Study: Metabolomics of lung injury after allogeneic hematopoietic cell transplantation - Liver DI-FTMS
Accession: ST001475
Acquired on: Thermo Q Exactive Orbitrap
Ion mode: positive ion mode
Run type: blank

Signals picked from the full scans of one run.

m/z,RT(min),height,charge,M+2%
737.641,1.14,5.7e4,-,-
1314.363,1.14,3.7e4,-,-
488.356,1.14,3.5e4,-,-
531.990,1.23,4.2e4,-,-
377.316,1.23,3.9e4,-,-
872.392,1.32,1.5e5,-,-
753.626,1.32,6.4e4,-,-
700.178,1.32,4.6e4,-,-
730.654,1.32,4.3e4,-,-
344.228,1.41,2.5e5,-,-
909.335,1.41,1.1e5,-,-
1166.824,1.41,6.3e4,-,-
854.852,1.59,5.4e4,-,-
833.747,1.59,5.3e4,-,-
273.207,1.59,4.9e4,-,-
951.387,1.59,4.5e4,-,-
1136.841,1.59,3.7e4,-,-
1284.754,1.68,4.7e4,-,-
877.367,1.77,4.6e4,-,-
1019.286,1.77,4.4e4,-,-
430.389,1.77,3.7e4,-,-
353.266,1.77,3.7e4,-,-
872.392,1.86,1.6e5,-,-
365.303,1.86,8.7e4,-,-
369.199,1.86,5.4e4,-,-
685.207,1.86,4.0e4,-,-
1212.032,1.95,6.9e4,-,-
1314.861,1.95,4.7e4,2,-
1203.834,2.04,5.5e4,-,-
637.427,2.04,4.9e4,-,-
204.093,2.04,4.3e4,-,-
626.514,2.13,6.0e4,-,-
907.758,2.13,4.6e4,-,-
619.369,2.22,5.5e4,-,-
270.978,2.22,3.3e4,-,-
906.759,2.31,4.5e4,-,-
923.381,2.31,4.2e4,-,-
344.228,2.40,3.4e5,-,-
1091.806,2.40,4.6e4,-,-
1338.277,2.49,7.2e4,-,-
833.747,2.49,5.2e4,-,-
756.560,2.49,4.4e4,-,-
684.612,2.49,4.2e4,-,-
546.508,2.58,5.6e4,-,-
892.370,2.58,5.1e4,-,-
1351.871,2.67,4.5e4,-,-
934.435,2.67,3.5e4,-,-
1277.853,2.76,4.5e4,-,-
925.330,2.76,4.4e4,-,-
774.708,2.76,4.4e4,-,-
1092.306,2.85,4.0e4,-,-
1565.997,3.03,4.1e4,-,-
835.237,3.12,5.9e4,-,-
1425.890,3.12,3.8e4,-,-
637.427,3.21,5.3e4,-,-
356.069,3.21,5.2e4,-,-
739.598,3.21,5.1e4,-,-
1284.753,3.21,5.1e4,-,-
732.661,3.21,4.8e4,-,-
671.645,3.21,4.7e4,-,-
299.314,3.21,4.4e4,-,-
600.556,3.21,3.6e4,-,-
230.248,3.30,4.7e4,-,-
943.769,3.30,4.6e4,-,-
328.357,3.30,3.6e4,-,-
810.790,3.39,6.0e4,-,-
1564.993,3.39,5.5e4,-,-
917.394,3.39,5.3e4,-,-
684.445,3.39,5.0e4,-,-
904.414,3.39,4.6e4,-,-
532.493,3.39,4.1e4,-,-
679.635,3.39,4.0e4,-,-
188.404,3.39,3.6e4,-,-
294.240,3.39,3.4e4,-,-
667.662,3.48,3.8e4,-,-
365.303,3.57,1.0e5,-,-
1211.745,3.57,8.6e4,-,-
1429.386,3.57,5.1e4,-,-
1493.401,3.57,3.9e4,-,-
872.392,3.66,1.5e5,-,-
204.084,3.66,5.5e4,-,-
163.112,3.66,5.0e4,-,-
562.343,3.66,4.8e4,-,-
369.199,3.75,4.5e4,-,-
686.554,3.75,4.0e4,-,-
1173.850,3.75,3.7e4,-,-
774.708,3.84,6.2e4,-,-
546.508,3.84,6.0e4,-,-
1240.843,3.84,5.7e4,-,-
518.476,3.84,5.1e4,-,-
854.852,3.84,4.6e4,-,-
1284.754,3.84,4.6e4,-,-
1167.324,3.92,6.1e4,-,-
947.911,3.92,5.3e4,-,-
934.435,3.92,5.2e4,-,-
612.432,3.92,4.2e4,-,-
305.288,3.92,4.1e4,-,-
870.249,4.01,4.7e4,-,-
699.676,4.10,6.3e4,2,-
984.907,4.10,5.8e4,-,-
1315.362,4.10,5.5e4,-,-
1018.287,4.10,5.3e4,-,-
517.305,4.10,4.8e4,-,-
686.439,4.10,4.8e4,-,-
546.006,4.10,4.4e4,-,-
904.414,4.10,4.3e4,-,-
1130.814,4.10,4.1e4,-,-
920.725,4.10,3.9e4,-,-
753.626,4.19,7.1e4,-,-
716.630,4.19,5.6e4,-,-
984.273,4.19,4.7e4,-,-
1503.406,4.19,4.6e4,-,-
796.739,4.19,4.6e4,-,-
1211.979,4.28,6.2e4,-,-
207.138,4.28,5.1e4,-,-
665.283,4.28,4.8e4,-,-
941.383,4.28,4.5e4,-,-
1335.328,4.28,3.9e4,-,-
769.608,4.37,1.6e5,-,-
1277.853,4.37,4.9e4,-,-
354.191,4.55,6.2e4,-,-
700.484,4.55,4.9e4,-,-
636.496,4.55,4.8e4,-,-
718.617,4.55,4.6e4,-,-
239.128,4.55,4.3e4,-,-
857.882,4.55,3.9e4,-,-
530.403,4.64,1.4e6,-,-
365.303,4.64,9.1e4,-,-
981.777,4.64,6.2e4,-,-
1211.357,4.64,5.6e4,-,-
704.658,4.64,5.6e4,-,-
671.645,4.64,5.1e4,-,-
652.411,4.64,3.9e4,-,-
684.445,4.73,6.0e4,-,-
1166.824,4.73,5.6e4,-,-
561.331,4.73,4.8e4,-,-
1546.050,4.73,4.6e4,-,-
606.370,4.73,4.2e4,-,-
1128.815,4.73,4.1e4,-,-
765.546,4.73,3.8e4,-,-
872.391,4.82,1.4e5,1,-
909.335,4.91,9.5e4,-,-
737.641,4.91,6.4e4,-,-
700.178,4.91,6.2e4,-,-
410.472,4.91,5.1e4,-,-
690.697,4.91,5.0e4,-,-
305.288,4.91,5.0e4,-,-
605.357,4.91,4.6e4,-,-
667.614,5.00,6.7e4,-,-
532.494,5.00,5.4e4,-,-
156.138,5.00,5.2e4,-,-
163.061,5.00,5.0e4,-,-
238.144,5.00,4.8e4,-,-
848.607,5.00,4.5e4,-,-
587.196,5.00,4.5e4,-,-
315.309,5.00,4.5e4,-,-
612.432,5.00,4.4e4,-,-
227.237,5.00,3.5e4,-,-
227.128,5.27,5.6e4,-,-
672.147,5.36,5.4e4,-,-
397.230,5.36,4.6e4,-,-
336.326,5.45,9.1e4,-,-
980.778,5.45,5.0e4,-,-
1241.342,5.45,4.7e4,-,-
756.560,5.45,4.6e4,-,-
284.295,5.54,7.3e4,-,-
1211.848,5.54,7.1e4,-,-
944.768,5.54,5.0e4,-,-
1211.758,5.54,4.9e4,-,-
204.093,5.63,4.6e4,-,-
294.240,5.72,6.8e4,-,-
1069.606,5.72,5.3e4,-,-
229.272,5.72,5.0e4,-,-
365.303,5.81,9.3e4,-,-
299.314,5.81,4.2e4,-,-
904.414,5.81,4.2e4,-,-
249.185,5.81,3.7e4,-,-
384.223,5.90,7.4e4,-,-
1018.787,5.90,5.6e4,-,-
464.148,5.90,4.9e4,-,-
1017.788,5.90,4.8e4,-,-
228.232,5.90,4.6e4,-,-
328.205,5.90,4.4e4,-,-
1092.306,5.99,5.4e4,-,-
538.431,5.99,4.9e4,-,-
1284.753,5.99,4.7e4,-,-
872.392,6.08,1.4e5,-,-
684.612,6.08,6.7e4,-,-
562.343,6.08,6.6e4,-,-
1055.795,6.08,5.4e4,-,-
548.523,6.08,5.4e4,-,-
546.006,6.08,5.1e4,-,-
875.731,6.08,4.0e4,-,-
1211.960,6.17,8.9e4,-,-
585.449,6.17,6.8e4,-,-
611.501,6.17,6.3e4,-,-
1280.353,6.26,6.7e4,-,-
518.476,6.26,4.6e4,-,-
652.411,6.26,4.3e4,-,-
354.337,6.26,4.2e4,-,-
